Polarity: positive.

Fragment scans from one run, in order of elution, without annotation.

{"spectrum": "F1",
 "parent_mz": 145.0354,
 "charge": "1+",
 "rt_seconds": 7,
 "peak_mz": [56.965, 62.930, 84.960, 85.963, 97.008, 98.097, 99.044, 100.112, 102.970, 103.956, 120.981, 121.966, 122.019],
 "y": [0.03, 0.03, 1.00, 0.02, 0.03, 0.02, 0.04, 0.03, 0.25, 0.02, 0.11, 0.19, 0.32]}

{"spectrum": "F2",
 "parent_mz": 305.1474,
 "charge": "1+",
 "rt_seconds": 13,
 "peak_mz": [90.977, 106.951, 112.112, 122.925, 124.938, 142.948, 158.922, 169.986, 185.960, 207.972, 236.906, 237.971, 286.991, 287.908],
 "y": [0.03, 0.05, 0.02, 0.86, 0.07, 0.08, 0.23, 0.91, 1.00, 0.03, 0.08, 0.02, 0.02, 0.02]}

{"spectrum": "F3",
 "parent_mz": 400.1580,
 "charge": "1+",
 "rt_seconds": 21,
 "peak_mz": [90.055, 132.077, 133.081, 137.046],
 "y": [0.14, 1.00, 0.02, 0.16]}

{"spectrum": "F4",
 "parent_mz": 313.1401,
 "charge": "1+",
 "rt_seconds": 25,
 "peak_mz": [137.046, 160.076, 161.079, 177.102],
 "y": [0.13, 1.00, 0.06, 0.12]}

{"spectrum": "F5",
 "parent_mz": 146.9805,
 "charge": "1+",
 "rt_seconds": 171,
 "peak_mz": [64.928, 72.081, 84.960, 88.953, 105.954, 112.112, 121.966, 122.020, 123.965, 124.015, 146.981],
 "y": [0.19, 0.11, 0.06, 0.06, 0.10, 0.05, 0.04, 0.04, 1.00, 0.12, 0.04]}

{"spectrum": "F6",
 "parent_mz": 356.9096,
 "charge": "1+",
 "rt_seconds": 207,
 "peak_mz": [90.977, 211.140, 220.935, 288.922],
 "y": [1.00, 0.03, 0.62, 0.18]}

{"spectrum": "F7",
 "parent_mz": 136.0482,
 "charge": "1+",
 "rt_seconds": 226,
 "peak_mz": [51.036, 52.332, 62.406, 77.757, 82.537, 136.049],
 "y": [0.15, 0.17, 0.20, 0.20, 0.28, 1.00]}

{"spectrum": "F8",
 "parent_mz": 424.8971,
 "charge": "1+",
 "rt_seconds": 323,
 "peak_mz": [90.977, 158.965, 220.935, 288.922],
 "y": [1.00, 0.04, 0.50, 0.25]}

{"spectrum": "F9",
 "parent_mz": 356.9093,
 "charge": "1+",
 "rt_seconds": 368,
 "peak_mz": [90.977, 220.935, 288.922],
 "y": [1.00, 0.54, 0.17]}

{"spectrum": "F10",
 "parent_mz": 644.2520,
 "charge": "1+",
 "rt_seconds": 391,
 "peak_mz": [62.982, 92.034, 112.930, 124.937, 167.980, 447.225, 501.978, 508.277],
 "y": [0.08, 0.06, 0.06, 0.07, 0.85, 1.00, 0.07, 0.83]}

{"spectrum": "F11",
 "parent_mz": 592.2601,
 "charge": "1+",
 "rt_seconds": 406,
 "peak_mz": [55.967, 62.982, 164.930, 198.974, 209.879, 220.957, 233.953, 238.967, 396.375, 465.238, 505.228, 555.208, 592.261],
 "y": [0.05, 0.24, 0.50, 0.72, 0.06, 0.33, 0.07, 0.09, 0.06, 0.50, 1.00, 0.07, 0.40]}

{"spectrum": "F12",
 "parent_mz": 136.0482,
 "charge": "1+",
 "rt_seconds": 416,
 "peak_mz": [71.029, 74.006, 136.049],
 "y": [0.38, 0.21, 1.00]}

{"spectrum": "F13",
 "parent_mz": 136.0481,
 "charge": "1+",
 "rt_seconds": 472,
 "peak_mz": [67.034, 91.054, 95.061, 106.085, 136.049],
 "y": [0.09, 0.13, 0.17, 0.09, 1.00]}

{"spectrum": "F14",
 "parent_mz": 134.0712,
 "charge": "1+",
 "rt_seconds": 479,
 "peak_mz": [87.100, 88.022, 89.002, 90.001, 91.001, 98.007, 99.006, 100.006, 101.011, 108.011, 109.013, 119.957, 121.957, 134.071],
 "y": [0.02, 0.04, 0.14, 0.99, 0.32, 0.10, 0.69, 0.30, 0.11, 0.05, 0.02, 0.22, 0.09, 1.00]}

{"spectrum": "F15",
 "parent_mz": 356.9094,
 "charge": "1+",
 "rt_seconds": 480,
 "peak_mz": [88.996, 90.977, 110.138, 220.935, 288.921],
 "y": [0.07, 1.00, 0.06, 0.65, 0.27]}

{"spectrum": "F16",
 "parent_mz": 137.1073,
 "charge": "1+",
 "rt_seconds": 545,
 "peak_mz": [136.062, 136.087, 136.112, 137.046, 137.071, 137.082, 137.107],
 "y": [0.10, 0.07, 0.12, 0.54, 0.12, 0.12, 1.00]}
